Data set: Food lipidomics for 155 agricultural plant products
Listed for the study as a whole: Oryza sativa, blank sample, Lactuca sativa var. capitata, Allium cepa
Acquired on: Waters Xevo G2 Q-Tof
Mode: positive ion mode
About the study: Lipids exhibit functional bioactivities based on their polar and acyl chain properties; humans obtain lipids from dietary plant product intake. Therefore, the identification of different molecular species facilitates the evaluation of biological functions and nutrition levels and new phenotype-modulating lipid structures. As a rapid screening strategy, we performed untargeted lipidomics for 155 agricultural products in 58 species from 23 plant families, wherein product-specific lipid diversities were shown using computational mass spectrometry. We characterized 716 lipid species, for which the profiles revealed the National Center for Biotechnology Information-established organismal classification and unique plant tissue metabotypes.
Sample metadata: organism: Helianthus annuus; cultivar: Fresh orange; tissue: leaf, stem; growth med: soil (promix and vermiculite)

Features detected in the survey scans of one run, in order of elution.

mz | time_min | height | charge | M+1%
539.365 | 1.48 | 6.1e2 | - | -
754.454 | 1.48 | 5.6e2 | - | -
499.314 | 1.48 | 5.3e2 | - | -
221.154 | 1.48 | 3.7e2 | - | -
455.336 | 1.49 | 1.4e3 | - | -
538.309 | 1.49 | 1.4e3 | - | -
832.613 | 1.49 | 8.9e2 | 1 | 41
573.371 | 1.49 | 6.5e2 | - | -
170.131 | 1.50 | 5.3e2 | - | -
771.472 | 1.50 | 4.9e2 | - | -
754.486 | 1.50 | 4.4e2 | - | -
602.396 | 1.50 | 3.9e2 | - | -
547.359 | 1.50 | 3.7e2 | - | -
1053.633 | 1.50 | 3.5e2 | - | -
553.277 | 1.51 | 1.2e3 | - | -
832.630 | 1.51 | 1.1e3 | - | -
554.272 | 1.51 | 5.9e2 | 1 | 43
365.269 | 1.51 | 4.9e2 | - | -
144.982 | 1.52 | 5.4e2 | - | -
262.226 | 1.52 | 5.0e2 | - | -
617.411 | 1.52 | 3.1e2 | - | -
149.025 | 1.53 | 6.2e2 | - | -
352.323 | 1.53 | 4.3e2 | - | -
996.056 | 1.54 | 6.7e2 | - | -
336.252 | 1.54 | 5.5e2 | - | -
560.380 | 1.54 | 4.3e2 | - | -
241.205 | 1.54 | 3.8e2 | - | -
996.306 | 1.55 | 6.8e2 | - | -
995.807 | 1.56 | 1.2e3 | - | -
199.168 | 1.56 | 3.4e2 | - | -
995.544 | 1.56 | 8.8e2 | 1 | 35
243.209 | 1.56 | 7.1e2 | - | -
516.314 | 1.56 | 6.9e2 | - | -
602.413 | 1.56 | 6.4e2 | - | -
1053.622 | 1.59 | 4.4e2 | - | -
393.305 | 1.59 | 3.6e2 | - | -
505.284 | 1.59 | 3.4e2 | - | -
574.394 | 1.60 | 9.6e2 | - | -
583.412 | 1.60 | 9.2e2 | - | -
343.154 | 1.60 | 5.6e2 | - | -
487.268 | 1.60 | 4.8e2 | - | -
249.148 | 1.61 | 9.2e2 | - | -
297.207 | 1.61 | 5.9e2 | - | -
516.341 | 1.61 | 3.5e2 | - | -
603.387 | 1.61 | 3.1e2 | - | -
553.264 | 1.62 | 8.7e2 | - | -
287.236 | 1.62 | 7.8e2 | - | -
190.958 | 1.62 | 7.1e2 | - | -
337.272 | 1.62 | 3.5e2 | - | -
403.215 | 1.63 | 4.2e2 | - | -
411.309 | 1.64 | 1.0e3 | - | -
271.225 | 1.64 | 5.9e2 | - | -
404.231 | 1.64 | 4.1e2 | - | -
118.088 | 1.64 | 3.9e2 | - | -
903.516 | 1.64 | 3.4e2 | 1 | 63
352.318 | 1.64 | 3.1e2 | - | -
522.351 | 1.65 | 7.5e2 | - | -
335.252 | 1.65 | 4.6e2 | - | -
147.932 | 1.65 | 8.5e2 | - | -
329.160 | 1.65 | 5.3e2 | - | -
295.220 | 1.65 | 4.4e2 | - | -
313.237 | 1.65 | 4.1e2 | - | -
391.277 | 1.65 | 3.1e2 | - | -
211.208 | 1.65 | 8.1e2 | - | -
602.423 | 1.65 | 4.6e2 | - | -
146.977 | 1.65 | 4.3e2 | - | -
295.232 | 1.65 | 3.2e2 | - | -
403.230 | 1.66 | 7.6e2 | - | -
902.511 | 1.66 | 6.1e2 | - | -
840.551 | 1.66 | 5.0e2 | - | -
171.148 | 1.66 | 5.3e2 | - | -
559.369 | 1.66 | 4.6e2 | - | -
342.300 | 1.67 | 7.0e2 | - | -
170.127 | 1.67 | 4.0e2 | - | -
149.020 | 1.67 | 3.2e2 | - | -
413.293 | 1.68 | 5.9e2 | - | -
844.491 | 1.68 | 3.4e2 | - | -
188.958 | 1.68 | 6.7e2 | - | -
170.131 | 1.68 | 4.4e2 | - | -
844.517 | 1.68 | 3.8e2 | - | -
537.376 | 1.68 | 3.7e2 | - | -
301.212 | 1.68 | 8.3e2 | - | -
908.483 | 1.68 | 3.4e2 | - | -
304.297 | 1.68 | 3.3e2 | - | -
583.424 | 1.69 | 5.5e2 | - | -
891.568 | 1.69 | 4.2e2 | - | -
559.357 | 1.69 | 6.9e2 | - | -
903.499 | 1.70 | 3.9e2 | - | -
952.540 | 1.70 | 3.1e2 | - | -
501.359 | 1.70 | 6.1e2 | - | -
584.426 | 1.70 | 3.3e2 | - | -
559.348 | 1.70 | 3.1e2 | - | -
228.232 | 1.71 | 7.1e2 | - | -
410.284 | 1.71 | 7.0e2 | - | -
857.543 | 1.71 | 4.1e2 | - | -
279.238 | 1.71 | 4.1e2 | - | -
302.304 | 1.72 | 1.0e3 | 1 | 25
478.289 | 1.72 | 1.0e3 | - | -
890.552 | 1.72 | 4.6e2 | - | -
984.544 | 1.72 | 4.3e2 | - | -
283.207 | 1.72 | 5.5e2 | - | -
984.813 | 1.72 | 3.6e2 | - | -
279.227 | 1.72 | 5.3e2 | - | -
297.238 | 1.72 | 5.1e2 | - | -
425.285 | 1.72 | 4.6e2 | - | -
300.291 | 1.72 | 4.1e2 | - | -
583.405 | 1.73 | 9.4e2 | - | -
327.378 | 1.73 | 6.0e2 | - | -
619.431 | 1.73 | 4.3e2 | - | -
199.165 | 1.73 | 3.4e2 | - | -
181.121 | 1.73 | 5.0e2 | - | -
890.536 | 1.73 | 3.7e2 | - | -
848.507 | 1.74 | 1.0e3 | - | -
538.342 | 1.74 | 4.0e2 | - | -
601.410 | 1.74 | 8.2e2 | - | -
787.499 | 1.74 | 3.5e2 | - | -
118.085 | 1.75 | 4.2e2 | - | -
348.293 | 1.75 | 3.7e2 | - | -
840.542 | 1.75 | 7.1e2 | 1 | 41
625.455 | 1.75 | 4.0e2 | - | -
300.289 | 1.75 | 7.2e2 | - | -
861.497 | 1.75 | 4.4e2 | - | -
226.155 | 1.75 | 4.3e2 | - | -
600.424 | 1.75 | 3.5e2 | - | -
845.507 | 1.76 | 6.2e2 | 1 | 59
144.983 | 1.76 | 5.4e2 | - | -
849.504 | 1.76 | 4.0e2 | - | -
149.932 | 1.76 | 7.1e2 | - | -
758.472 | 1.76 | 6.0e2 | - | -
843.478 | 1.76 | 4.0e2 | - | -
274.158 | 1.77 | 6.9e2 | - | -
546.339 | 1.77 | 7.3e2 | - | -
170.127 | 1.77 | 4.0e2 | - | -
857.541 | 1.78 | 1.0e3 | - | -
532.356 | 1.78 | 9.5e2 | 1 | 39
599.414 | 1.78 | 9.2e2 | - | -
838.528 | 1.78 | 7.6e2 | 1 | 34
319.224 | 1.78 | 6.5e2 | - | -
604.408 | 1.78 | 5.5e2 | - | -
831.482 | 1.78 | 3.7e2 | - | -
841.556 | 1.78 | 3.6e2 | - | -
873.547 | 1.78 | 3.6e2 | - | -
690.509 | 1.78 | 3.2e2 | - | -
532.344 | 1.78 | 7.6e2 | - | -
854.535 | 1.78 | 6.4e2 | - | -
349.250 | 1.78 | 4.3e2 | - | -
263.238 | 1.78 | 4.0e2 | - | -
560.362 | 1.78 | 4.0e2 | - | -
574.364 | 1.79 | 9.0e2 | - | -
775.427 | 1.80 | 6.2e2 | - | -
518.340 | 1.81 | 1.4e3 | 1 | 32
489.307 | 1.81 | 3.6e2 | - | -
620.411 | 1.82 | 7.9e2 | - | -
747.428 | 1.82 | 1.4e3 | 1 | 33
190.959 | 1.82 | 5.7e2 | - | -
744.498 | 1.82 | 3.1e2 | - | -
1326.740 | 1.83 | 1.1e3 | 3 | 345
999.792 | 1.83 | 9.0e2 | - | -
997.075 | 1.83 | 7.2e2 | - | -
407.322 | 1.83 | 5.1e2 | - | -
241.201 | 1.83 | 4.6e2 | - | -
672.430 | 1.83 | 3.6e2 | - | -
407.306 | 1.84 | 4.1e2 | - | -
763.419 | 1.84 | 3.6e2 | 1 | 71
997.035 | 1.84 | 3.5e2 | - | -
999.062 | 1.85 | 1.1e3 | 2 | 165
229.234 | 1.85 | 4.3e2 | - | -
1000.080 | 1.86 | 5.0e2 | - | -
1332.064 | 1.86 | 4.2e2 | - | -
1000.059 | 1.86 | 8.9e2 | - | -
672.417 | 1.86 | 5.0e2 | - | -
424.362 | 1.86 | 4.6e2 | - | -
407.279 | 1.86 | 3.9e2 | - | -
985.318 | 1.86 | 3.7e2 | - | -
362.234 | 1.87 | 1.0e3 | - | -
271.238 | 1.87 | 3.8e2 | - | -
543.369 | 1.87 | 4.2e2 | - | -
188.958 | 1.88 | 7.8e2 | - | -
763.428 | 1.88 | 6.8e2 | - | -
534.361 | 1.88 | 6.3e2 | - | -
781.485 | 1.88 | 5.0e2 | - | -
585.425 | 1.88 | 4.2e2 | - | -
618.414 | 1.88 | 9.6e2 | - | -
561.376 | 1.88 | 7.0e2 | - | -
190.958 | 1.88 | 6.5e2 | - | -
763.404 | 1.88 | 6.1e2 | - | -
615.397 | 1.88 | 4.6e2 | - | -
263.236 | 1.88 | 4.5e2 | - | -
615.243 | 1.88 | 3.7e2 | - | -
804.517 | 1.88 | 3.1e2 | - | -
355.279 | 1.89 | 1.1e3 | - | -
838.520 | 1.89 | 5.2e2 | - | -
855.537 | 1.90 | 7.8e2 | - | -
344.316 | 1.90 | 7.7e2 | - | -
985.579 | 1.90 | 5.8e2 | - | -
802.509 | 1.90 | 3.5e2 | - | -
995.787 | 1.90 | 6.7e2 | - | -
561.382 | 1.90 | 6.0e2 | - | -
144.983 | 1.90 | 6.0e2 | - | -
1002.629 | 1.90 | 5.4e2 | - | -
